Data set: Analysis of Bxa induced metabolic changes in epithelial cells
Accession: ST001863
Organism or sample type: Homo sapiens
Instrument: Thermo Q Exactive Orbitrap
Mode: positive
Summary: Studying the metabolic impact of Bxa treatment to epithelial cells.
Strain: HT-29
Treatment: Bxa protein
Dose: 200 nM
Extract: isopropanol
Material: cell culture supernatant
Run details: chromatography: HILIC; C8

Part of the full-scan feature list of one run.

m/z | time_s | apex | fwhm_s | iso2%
516.152 | 487 | 3.6e4 | 2 | -
787.206 | 487 | 3.4e4 | 2 | -
779.219 | 487 | 3.1e4 | 3 | -
203.114 | 487 | 7.5e4 | 3 | -
76.076 | 487 | 4.7e4 | 3 | -
187.030 | 488 | 1.4e5 | 9 | -
168.006 | 488 | 5.2e4 | 9 | -
127.050 | 489 | 2.0e4 | 3 | -
779.721 | 489 | 2.0e4 | 10 | -
102.055 | 490 | 1.1e5 | 5 | -
147.632 | 490 | 2.4e4 | 4 | -
146.523 | 490 | 2.4e4 | 3 | -
129.590 | 490 | 2.2e4 | 3 | -
131.047 | 490 | 8.3e4 | 4 | -
477.162 | 490 | 4.6e4 | 4 | -
85.028 | 490 | 3.2e4 | 4 | -
173.453 | 490 | 2.8e4 | 4 | -
293.146 | 490 | 6.0e4 | 4 | -
170.055 | 490 | 3.9e4 | 7 | -
129.066 | 490 | 3.8e4 | 4 | -
331.093 | 490 | 3.4e4 | 6 | -
80.049 | 490 | 2.3e4 | 3 | -
219.134 | 491 | 4.3e4 | 3 | -
338.113 | 491 | 3.1e4 | 9 | -
435.087 | 491 | 1.9e4 | 9 | -
70.065 | 491 | 5.7e4 | 1 | -
483.179 | 491 | 2.8e4 | 5 | -
186.036 | 492 | 1.0e5 | 9 | -
171.062 | 492 | 3.4e4 | 8 | -
505.161 | 492 | 6.8e4 | 11 | -
169.055 | 492 | 4.6e4 | 3 | -
124.087 | 493 | 1.9e5 | 3 | -
524.135 | 493 | 1.8e4 | 5 | -
516.152 | 494 | 3.5e4 | 6 | -
457.069 | 494 | 2.1e4 | 14 | -
217.130 | 494 | 2.0e4 | 4 | -
503.097 | 494 | 3.0e4 | 8 | -
144.102 | 494 | 2.6e4 | 8 | -
160.034 | 494 | 2.5e4 | 3 | -
202.069 | 494 | 2.4e4 | 7 | -
